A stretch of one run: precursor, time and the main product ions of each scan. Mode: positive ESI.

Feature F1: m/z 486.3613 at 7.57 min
113.097 4
145.103 4
162.114 100
163.118 14
199.148 5
213.164 7
215.182 4
227.182 6
324.164 5
342.175 5
367.305 5
413.307 36
414.313 11
426.195 12
427.320 14
471.309 22

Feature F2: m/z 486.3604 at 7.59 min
103.043 4
145.103 5
162.113 100
163.116 7
241.199 6
255.216 4
324.166 7
413.308 17
414.311 8
426.196 8
427.204 5
427.323 6
471.311 11

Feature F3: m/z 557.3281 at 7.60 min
95.085 11
107.049 16
122.027 23
123.118 13
130.087 50
140.072 11
144.101 12
145.101 10
149.097 10
149.132 10
155.090 10
164.037 15
165.093 11
166.089 12
191.182 12
203.179 13
245.049 13
274.107 11
275.114 10
278.101 10
281.229 13
335.223 63
380.283 11
396.302 17
428.277 13
504.318 17
555.279 13
557.327 100

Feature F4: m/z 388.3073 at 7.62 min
105.071 28
107.086 31
119.086 25
121.103 26
133.101 50
135.115 22
144.102 36
145.102 38
147.117 56
155.089 26
157.103 39
159.118 60
163.114 26
173.135 24
175.112 23
177.128 21
185.133 37
187.152 23
199.147 33
201.164 32
227.141 23
227.182 31
259.168 22
287.206 25
337.252 34
355.265 100
369.280 23
388.309 70

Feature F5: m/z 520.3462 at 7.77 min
119.084 24
132.102 68
159.119 19
166.087 23
171.119 22
177.128 26
185.132 21
199.147 26
201.170 18
213.163 29
214.147 26
227.142 30
227.180 26
228.149 18
229.157 19
248.127 33
293.231 31
309.257 22
319.248 47
337.256 100
338.257 21
355.263 49
463.290 20
464.293 26
468.349 90
469.355 20
502.401 18
517.364 19

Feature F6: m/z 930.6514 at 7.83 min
120.082 14
149.133 5
166.088 51
167.092 10
201.166 7
321.260 10
328.196 5
339.269 27
340.271 6
382.245 6
502.338 5
504.350 100
505.353 34
506.356 9
522.363 26
523.364 10
540.374 15
578.344 5

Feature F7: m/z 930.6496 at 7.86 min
155.072 7
166.087 44
167.089 7
175.112 6
201.168 10
203.141 6
203.180 7
205.106 6
322.253 7
338.260 6
339.270 20
340.276 9
355.266 6
454.331 7
472.342 10
502.338 9
504.351 100
505.357 29
520.344 8
522.358 34
523.363 6
539.361 6
540.297 6
540.373 23
541.375 7
543.326 7
578.344 14
579.354 6

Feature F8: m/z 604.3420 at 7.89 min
117.069 11
159.116 17
196.053 58
197.040 11
198.050 12
199.152 14
200.151 10
209.131 17
213.166 21
214.064 45
215.069 18
216.062 30
227.144 16
227.180 15
243.176 10
255.176 11
293.228 10
295.243 12
296.106 30
319.243 28
337.254 59
338.258 20
355.263 11
550.310 100
551.316 19
552.309 43
553.309 11
568.327 11

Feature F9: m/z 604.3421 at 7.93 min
107.085 30
131.086 21
159.114 19
161.128 21
196.055 51
197.137 18
209.134 25
212.152 17
213.162 23
214.063 34
216.064 37
227.141 22
241.156 17
241.197 25
255.180 19
295.245 17
296.105 20
298.119 18
319.245 28
336.148 18
337.252 100
338.259 25
419.231 18
538.195 18
550.313 93
551.316 30
552.311 34
568.318 17

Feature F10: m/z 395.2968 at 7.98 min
92.067 16
93.072 16
107.080 17
109.067 15
109.102 18
115.086 23
121.069 16
121.103 30
135.120 49
140.144 22
143.084 28
145.101 47
147.123 24
161.135 29
164.071 22
169.104 23
170.124 16
183.118 24
215.180 21
219.207 28
225.163 17
229.203 15
236.238 100
237.242 23
339.259 16
355.197 15
357.278 18
378.300 18

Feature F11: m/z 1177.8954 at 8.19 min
339.271 14
357.287 100
357.904 7
358.287 97
359.288 14
375.293 46
376.296 12
393.302 8
785.599 8
786.601 4

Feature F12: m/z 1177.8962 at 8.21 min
339.271 13
357.286 100
357.903 6
358.286 95
359.288 12
375.293 41
376.296 11
393.303 7
785.599 8
786.601 4

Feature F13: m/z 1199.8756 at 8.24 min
357.281 15
358.284 5
415.285 100
416.288 26
433.295 15
434.297 4

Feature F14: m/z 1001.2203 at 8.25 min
357.281 100
358.284 25
415.285 31
416.286 10
433.293 5
449.259 11
787.523 7
788.528 7
805.532 13
806.536 8
841.555 7

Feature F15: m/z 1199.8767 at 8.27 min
357.281 14
358.284 5
415.285 100
416.288 28
417.291 4
433.294 16
434.299 5

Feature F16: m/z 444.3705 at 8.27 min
109.099 8
121.104 8
135.118 13
144.101 11
149.133 18
150.142 8
161.132 11
162.115 11
191.105 8
215.181 12
257.224 8
265.257 14
269.179 8
284.260 26
285.265 14
299.256 8
325.236 8
357.280 35
358.283 11
367.286 21
379.247 12
395.228 15
413.235 30
414.244 9
431.248 38
432.255 16
433.283 9
444.370 100

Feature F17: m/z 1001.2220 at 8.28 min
339.268 5
357.281 100
358.285 24
359.291 5
375.292 5
415.284 41
416.287 10
431.249 5
433.292 8
449.261 11
787.521 11
788.523 4
805.533 16
806.536 9
824.547 6
841.555 8
842.555 7

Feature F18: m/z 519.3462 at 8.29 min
95.059 2
103.037 4
113.061 2
121.100 3
123.057 48
124.058 3
141.066 43
142.069 5
149.138 3
229.202 3
241.190 3
245.049 2
335.198 2
359.269 2
399.302 2
417.312 13
418.318 6
431.248 8
432.260 2
449.258 13
450.267 5
459.326 5
468.271 3
487.375 2
501.338 10
502.343 3
517.354 21
519.345 100

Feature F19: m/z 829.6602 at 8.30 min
161.134 4
189.166 4
201.164 6
203.181 5
215.179 5
243.212 4
257.227 5
357.281 29
358.284 8
365.323 5
383.333 25
384.334 5
401.344 100
402.348 27
419.355 12

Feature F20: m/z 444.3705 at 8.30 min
107.084 21
135.117 16
144.102 21
149.134 23
161.133 39
173.103 11
175.151 24
179.104 12
195.147 12
199.148 21
201.164 19
238.252 13
275.198 19
284.260 48
353.241 13
357.280 66
358.287 15
367.286 28
395.228 22
409.179 12
411.202 15
413.240 26
415.270 16
417.270 12
431.249 44
432.250 22
435.278 12
444.370 100

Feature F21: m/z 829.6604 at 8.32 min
149.131 4
161.133 6
175.150 8
189.166 5
201.164 7
203.179 7
215.180 6
229.195 4
243.212 7
257.227 5
357.281 51
358.285 16
365.322 9
367.301 9
383.333 61
384.336 19
385.310 7
401.343 100
402.346 31
403.348 6
419.352 13
434.201 8

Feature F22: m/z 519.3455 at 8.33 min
102.071 8
104.107 9
120.081 8
121.104 7
123.056 60
128.070 9
141.067 44
142.072 7
145.098 14
149.133 8
184.074 18
337.247 10
361.275 11
383.336 7
400.300 7
417.312 22
418.314 12
431.250 18
432.258 8
449.259 60
450.270 12
464.291 8
475.316 10
487.384 13
501.342 12
502.339 7
517.360 48
519.346 100

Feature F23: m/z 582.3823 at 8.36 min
120.081 41
121.084 31
135.115 16
157.126 14
192.071 15
194.117 100
209.129 16
211.149 18
217.069 14
227.141 25
235.165 14
267.179 26
293.186 14
309.213 14
317.230 22
321.126 15
335.238 26
336.244 35
346.214 16
353.247 27
354.254 22
357.278 39
475.314 14
490.339 16
528.335 15
546.361 47
547.368 24
564.363 28

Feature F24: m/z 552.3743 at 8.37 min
121.100 7
129.072 9
133.102 9
139.113 15
150.088 7
165.037 10
180.049 13
182.064 78
183.069 8
203.128 8
261.220 6
278.159 48
279.163 10
279.230 11
293.137 6
299.160 6
331.130 7
348.165 7
357.280 15
358.283 6
460.291 26
478.302 100
479.304 53
480.302 16
496.316 6
497.317 5
534.367 15
552.371 23

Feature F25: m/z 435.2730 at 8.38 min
109.102 30
123.119 26
131.086 25
133.103 29
135.114 49
143.088 32
147.114 59
150.135 28
155.040 28
161.130 48
171.116 34
175.147 25
185.131 24
201.168 36
204.182 25
215.179 42
221.191 30
227.180 25
229.200 36
243.212 26
257.233 37
333.243 45
375.254 63
383.331 32
401.344 98
432.261 32
433.253 36
435.274 100

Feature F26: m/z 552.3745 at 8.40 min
95.052 6
109.103 7
118.082 7
121.101 7
135.119 6
139.112 13
161.131 9
166.090 8
167.113 6
171.082 7
173.132 7
179.152 6
180.049 11
182.064 57
183.068 14
221.157 6
229.127 6
278.159 26
279.170 10
279.231 8
348.163 15
357.282 13
460.290 12
478.301 100
479.305 25
534.360 13
535.370 8
552.369 26

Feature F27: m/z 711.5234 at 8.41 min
149.132 6
161.134 6
181.122 5
189.166 4
195.139 6
221.154 4
247.170 6
273.222 4
275.201 5
301.217 6
319.229 22
320.230 8
337.250 5
339.269 5
355.265 12
356.267 6
357.280 100
358.282 25
359.285 6

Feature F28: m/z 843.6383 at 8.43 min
355.264 5
357.282 12
365.321 12
383.332 14
395.293 5
397.312 100
398.314 26
399.320 6
401.342 5
415.323 54
416.326 16
454.390 4

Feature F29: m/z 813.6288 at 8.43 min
113.095 13
175.146 5
187.152 6
201.163 7
213.164 5
227.175 6
295.244 7
349.290 52
350.293 10
357.281 25
358.285 17
359.221 5
365.322 16
367.302 100
368.306 35
375.257 12
376.251 5
377.266 69
378.270 15
379.282 8
383.332 12
385.311 60
386.313 16
391.239 5
395.275 5
396.317 8
416.288 6
421.279 5

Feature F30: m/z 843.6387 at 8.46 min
159.117 4
287.201 7
355.263 5
357.281 16
358.286 6
365.323 13
383.332 17
393.263 5
395.292 8
397.312 100
398.318 33
401.341 5
413.305 4
415.323 55
416.326 19
417.327 6
449.264 5

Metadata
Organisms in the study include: Homo sapiens, Rattus norvegicus
Acquired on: maXis
Preparation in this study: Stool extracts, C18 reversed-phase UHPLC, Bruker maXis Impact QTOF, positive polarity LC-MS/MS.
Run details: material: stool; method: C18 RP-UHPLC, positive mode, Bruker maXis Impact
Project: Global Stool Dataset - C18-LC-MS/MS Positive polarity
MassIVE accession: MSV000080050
